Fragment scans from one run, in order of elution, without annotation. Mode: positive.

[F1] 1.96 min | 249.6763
- tall (above 30% of base peak): 86.096, 175.121, 199.183
- medium (5-30%): 87.099, 129.105, 147.115, 176.124, 200.187, 227.177, 248.151
- short (below 5%): 110.073, 116.072, 140.083, 158.095, 195.116, 217.136, 232.064, 248.172

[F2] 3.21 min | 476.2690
- tall (above 30% of base peak): 130.051, 229.157
- medium (5-30%): 86.097, 120.080, 215.141, 230.159, 329.218, 405.232, 473.280, 474.276, 476.268
- short (below 5%): 110.071, 116.071, 131.054, 132.103, 136.076, 171.113, 201.125

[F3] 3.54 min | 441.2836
- tall (above 30% of base peak): 116.073, 145.103, 211.145, 229.158, 251.185, 269.190, 271.203, 287.201, 369.241, 387.259, 405.268, 439.199, 439.230, 439.260, 439.300
- medium (5-30%): 86.095, 110.069, 253.198

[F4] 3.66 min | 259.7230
- tall (above 30% of base peak): 209.119, 242.213, 250.716, 251.220
- medium (5-30%): 96.046, 132.102, 139.091, 143.976, 153.134, 156.079, 188.054, 200.175, 213.167, 229.175, 233.203, 244.799, 251.109, 254.200

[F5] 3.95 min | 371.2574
- tall (above 30% of base peak): 86.096, 197.136, 211.180, 242.125, 353.247, 355.263, 369.230, 371.260
- medium (5-30%): 93.066, 98.099, 144.082, 243.094, 253.200, 289.189, 333.158, 355.212, 356.258, 369.190

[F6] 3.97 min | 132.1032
- tall (above 30% of base peak): 86.096, 132.103

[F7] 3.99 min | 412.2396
- tall (above 30% of base peak): 99.081, 125.099, 189.111, 279.233, 295.227, 412.237
- medium (5-30%): 133.103, 190.120, 213.162, 276.224, 281.234, 343.243, 357.199, 374.177, 377.200, 394.217, 395.235, 410.244

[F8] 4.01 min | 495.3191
- tall (above 30% of base peak): 184.076, 213.126
- medium (5-30%): 214.129, 312.194, 495.314
- short (below 5%): 86.096, 116.069, 125.002, 126.021, 132.105, 156.140, 184.133, 283.202, 380.261, 478.295, 480.281, 493.233, 493.285

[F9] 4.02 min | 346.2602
- tall (above 30% of base peak): 117.038, 346.261
- medium (5-30%): 86.095, 93.064, 121.068, 139.115, 160.134, 186.097, 195.138, 214.091, 230.125, 232.152, 293.202, 307.186, 309.205, 311.220, 331.189, 344.320

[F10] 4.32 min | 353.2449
- tall (above 30% of base peak): 211.150, 351.222, 353.246
- medium (5-30%): 131.085, 132.097, 145.102, 149.060, 157.104, 177.091, 183.118, 185.136, 207.138, 209.137, 294.177, 296.218, 334.167, 334.239, 336.194

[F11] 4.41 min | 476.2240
- tall (above 30% of base peak): 116.072, 117.037, 186.098, 214.092, 361.154
- medium (5-30%): 121.101, 129.105, 137.067, 147.117, 169.103, 213.154, 216.087, 362.164, 457.188, 473.313, 474.246, 474.316, 476.222

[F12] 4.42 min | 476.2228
- tall (above 30% of base peak): 116.072, 117.038, 186.098, 214.092, 361.161, 476.223
- medium (5-30%): 86.095, 119.085, 205.092, 213.125, 333.171, 335.217, 362.163, 456.262, 473.317, 474.267, 474.303, 474.341

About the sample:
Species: Mus musculus
Acquired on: maXis
Preparation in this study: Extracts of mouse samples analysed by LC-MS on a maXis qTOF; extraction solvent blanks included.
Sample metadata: model: MUP-uPA; genotype: Cd8a knockout
Project: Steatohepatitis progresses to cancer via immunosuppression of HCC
